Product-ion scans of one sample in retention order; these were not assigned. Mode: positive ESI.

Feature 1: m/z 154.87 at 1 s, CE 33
dominant (>30%): 136.78 135.84. intermediate (10-30%): 108.95. minor (<10%): 110.00 138.08 155.02 94.91 122.02.

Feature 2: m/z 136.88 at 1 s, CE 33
dominant (>30%): 118.96. minor (<10%): 118.07 136.90.

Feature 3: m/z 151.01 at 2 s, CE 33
dominant (>30%): 132.90 123.06. intermediate (10-30%): 131.91 151.02. minor (<10%): 121.94 124.07.

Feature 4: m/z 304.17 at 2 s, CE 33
dominant (>30%): 286.84. intermediate (10-30%): 199.14. minor (<10%): 286.11.

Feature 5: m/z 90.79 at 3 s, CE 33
dominant (>30%): 90.92. intermediate (10-30%): 72.85. minor (<10%): 61.82 60.73.

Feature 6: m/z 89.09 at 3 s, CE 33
dominant (>30%): 88.95. intermediate (10-30%): 60.80. minor (<10%): 70.89.

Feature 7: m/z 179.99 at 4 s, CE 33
dominant (>30%): 163.00 132.96 134.06. intermediate (10-30%): 162.16 160.98 132.01 135.02 146.94. minor (<10%): 150.92 123.00.

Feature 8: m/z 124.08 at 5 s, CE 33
dominant (>30%): 106.91 123.96. minor (<10%): 67.78 106.03.

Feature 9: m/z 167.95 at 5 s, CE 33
dominant (>30%): 149.90 151.11 149.00 120.99. intermediate (10-30%): 121.96 140.10 123.06. minor (<10%): 139.03 135.01 167.93 132.01 106.88 125.08.

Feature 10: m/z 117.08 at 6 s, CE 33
dominant (>30%): 83.90 117.01 60.83 99.00. intermediate (10-30%): 84.93 99.91 97.93 87.93. minor (<10%): 73.94 70.00 71.92 89.05 74.92.

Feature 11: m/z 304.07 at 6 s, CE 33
dominant (>30%): 286.88. intermediate (10-30%): 199.16 286.10.

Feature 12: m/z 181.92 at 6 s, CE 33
dominant (>30%): 134.04 133.00 135.04. intermediate (10-30%): 163.91. minor (<10%): 163.19 135.96.

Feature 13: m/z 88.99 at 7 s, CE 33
dominant (>30%): 88.99. intermediate (10-30%): 60.92.

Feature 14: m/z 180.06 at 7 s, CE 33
dominant (>30%): 163.03 133.97 132.94. intermediate (10-30%): 135.06 162.06 161.03 132.09. minor (<10%): 150.98 123.11.

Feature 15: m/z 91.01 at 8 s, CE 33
dominant (>30%): 90.85. intermediate (10-30%): 72.88. minor (<10%): 61.88 60.90 73.85.

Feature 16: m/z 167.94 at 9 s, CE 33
dominant (>30%): 149.85 151.09 148.92. intermediate (10-30%): 120.92 122.02 140.08 139.03. minor (<10%): 134.96 123.02 167.91.

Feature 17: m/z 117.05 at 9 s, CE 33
dominant (>30%): 84.01 117.06 98.99 60.92. intermediate (10-30%): 99.97 97.84 84.89 87.92. minor (<10%): 72.01 74.04 88.94 74.92 69.96.

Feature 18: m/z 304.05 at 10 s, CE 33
dominant (>30%): 286.85. intermediate (10-30%): 199.22. minor (<10%): 285.86.

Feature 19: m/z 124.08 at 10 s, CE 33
dominant (>30%): 107.01 124.00. minor (<10%): 67.91.

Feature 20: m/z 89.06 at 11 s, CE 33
dominant (>30%): 88.86. intermediate (10-30%): 60.87. minor (<10%): 71.02.

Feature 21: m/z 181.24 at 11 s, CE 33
dominant (>30%): 134.05 133.07 135.00. intermediate (10-30%): 162.98. minor (<10%): 164.02 132.03 161.90.

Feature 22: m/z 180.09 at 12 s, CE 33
dominant (>30%): 163.14 133.96 132.93. intermediate (10-30%): 135.01 162.17 161.08. minor (<10%): 132.01 151.09.

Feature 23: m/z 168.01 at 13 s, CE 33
dominant (>30%): 149.94 151.09. intermediate (10-30%): 120.96 149.00 121.97 140.01. minor (<10%): 139.00 123.08.

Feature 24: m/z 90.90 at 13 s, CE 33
dominant (>30%): 90.85. intermediate (10-30%): 72.92. minor (<10%): 61.86.

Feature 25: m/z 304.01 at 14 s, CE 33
dominant (>30%): 287.08 286.33. intermediate (10-30%): 198.95.

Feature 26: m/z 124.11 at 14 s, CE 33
dominant (>30%): 106.82 124.03. minor (<10%): 67.87.

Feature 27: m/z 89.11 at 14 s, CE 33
dominant (>30%): 88.89. intermediate (10-30%): 60.94.

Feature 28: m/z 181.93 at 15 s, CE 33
dominant (>30%): 133.94 133.00 134.97. intermediate (10-30%): 163.92. minor (<10%): 163.17 136.09.

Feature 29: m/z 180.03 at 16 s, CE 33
dominant (>30%): 163.01 133.00 134.07. intermediate (10-30%): 161.95 135.04 161.00. minor (<10%): 132.02 151.08.

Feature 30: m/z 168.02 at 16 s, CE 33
dominant (>30%): 149.91 151.04. intermediate (10-30%): 148.96 121.00 121.97. minor (<10%): 140.01 139.05 134.80 123.12 168.04.

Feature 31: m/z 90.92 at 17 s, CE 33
dominant (>30%): 90.94. intermediate (10-30%): 72.92. minor (<10%): 61.86 60.91.

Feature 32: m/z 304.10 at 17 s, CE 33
dominant (>30%): 287.00. intermediate (10-30%): 199.07 286.30.

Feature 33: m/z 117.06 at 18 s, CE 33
dominant (>30%): 83.81 116.99 98.95 60.92. intermediate (10-30%): 98.02 84.78 99.90 73.92 87.86. minor (<10%): 88.96 71.13 69.96 72.00.

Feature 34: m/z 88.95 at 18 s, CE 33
dominant (>30%): 88.96. intermediate (10-30%): 60.91. minor (<10%): 70.91.

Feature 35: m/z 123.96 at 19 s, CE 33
dominant (>30%): 106.87 123.99. minor (<10%): 67.80.

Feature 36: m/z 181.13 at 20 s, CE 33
dominant (>30%): 134.01 132.94 135.07 162.98. intermediate (10-30%): 162.12. minor (<10%): 164.14 132.01.

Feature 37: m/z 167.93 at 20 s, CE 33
dominant (>30%): 149.90 151.00 148.94 120.99. intermediate (10-30%): 122.04 139.94. minor (<10%): 139.01 123.05 107.11.

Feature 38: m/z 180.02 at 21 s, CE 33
dominant (>30%): 163.01 133.07 134.04. intermediate (10-30%): 161.98 135.02 131.93 160.94. minor (<10%): 150.94 122.99.

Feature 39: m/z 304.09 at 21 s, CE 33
dominant (>30%): 286.88. intermediate (10-30%): 199.03. minor (<10%): 285.84.

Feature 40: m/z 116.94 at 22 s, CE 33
dominant (>30%): 83.82 117.07 98.88 60.86. intermediate (10-30%): 84.92 99.84. minor (<10%): 97.93 87.88 71.87 73.93 88.96 69.92.

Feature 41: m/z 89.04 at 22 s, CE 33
dominant (>30%): 89.03. intermediate (10-30%): 60.85.

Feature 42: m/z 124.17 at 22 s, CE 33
dominant (>30%): 107.02 123.96. minor (<10%): 67.78.

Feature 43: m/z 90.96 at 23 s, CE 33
dominant (>30%): 90.94. intermediate (10-30%): 72.96. minor (<10%): 60.89.

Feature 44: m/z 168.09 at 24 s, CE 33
dominant (>30%): 149.95 151.14 149.10. intermediate (10-30%): 120.86 121.95 139.98. minor (<10%): 138.95 122.91 131.94 167.95 134.84.

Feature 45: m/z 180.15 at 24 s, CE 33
dominant (>30%): 163.02 133.99 132.99. intermediate (10-30%): 135.04 162.04 160.95. minor (<10%): 132.04 151.01.

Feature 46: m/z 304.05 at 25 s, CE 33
dominant (>30%): 286.88. intermediate (10-30%): 199.05. minor (<10%): 286.22.

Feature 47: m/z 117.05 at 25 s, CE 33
dominant (>30%): 83.96 116.85 60.87 98.86. intermediate (10-30%): 84.93 97.86 99.96. minor (<10%): 73.97 87.93 69.73 71.80 88.96 72.84.

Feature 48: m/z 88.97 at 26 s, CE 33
dominant (>30%): 88.84. intermediate (10-30%): 60.84.

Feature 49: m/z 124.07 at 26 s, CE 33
dominant (>30%): 106.87 123.93. minor (<10%): 106.12 67.84.

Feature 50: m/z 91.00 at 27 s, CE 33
dominant (>30%): 90.89. intermediate (10-30%): 72.92. minor (<10%): 61.80 60.95.

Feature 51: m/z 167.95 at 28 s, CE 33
dominant (>30%): 149.96 151.04 149.07 120.95. intermediate (10-30%): 122.01 139.08 140.10. minor (<10%): 167.90 135.04 125.01 131.89 122.95.

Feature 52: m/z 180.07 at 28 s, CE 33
dominant (>30%): 163.07 134.04 133.01. intermediate (10-30%): 135.08 161.93 132.10. minor (<10%): 161.03.

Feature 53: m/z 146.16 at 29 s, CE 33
dominant (>30%): 129.01 71.88. intermediate (10-30%): 74.88 111.94. minor (<10%): 146.14 127.00.

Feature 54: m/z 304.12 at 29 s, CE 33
dominant (>30%): 287.04. intermediate (10-30%): 286.39 199.01.

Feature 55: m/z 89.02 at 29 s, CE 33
dominant (>30%): 88.82. intermediate (10-30%): 60.91.

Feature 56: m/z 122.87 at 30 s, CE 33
dominant (>30%): 104.87 122.96. minor (<10%): 103.97 78.92.

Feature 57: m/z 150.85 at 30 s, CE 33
dominant (>30%): 132.85. intermediate (10-30%): 122.95. minor (<10%): 151.13 132.04.

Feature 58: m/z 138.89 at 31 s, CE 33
dominant (>30%): 120.87. intermediate (10-30%): 139.10 119.99 68.87. minor (<10%): 129.39 94.98.

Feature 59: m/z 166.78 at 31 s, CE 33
dominant (>30%): 148.78. intermediate (10-30%): 120.95. minor (<10%): 134.91 166.85 122.87 139.06.

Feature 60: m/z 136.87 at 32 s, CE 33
dominant (>30%): 137.06 118.95 117.85 93.02. intermediate (10-30%): 108.97 80.91 94.96. minor (<10%): 107.79 116.70 90.98 89.69 100.02.

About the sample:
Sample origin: Nicotiana tabacum
Run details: method: LC-MS positive ion mode, Thermo LTQ; strain: White Burley; material: leaf
Title: M-CMV infected Nicotiana tabacum
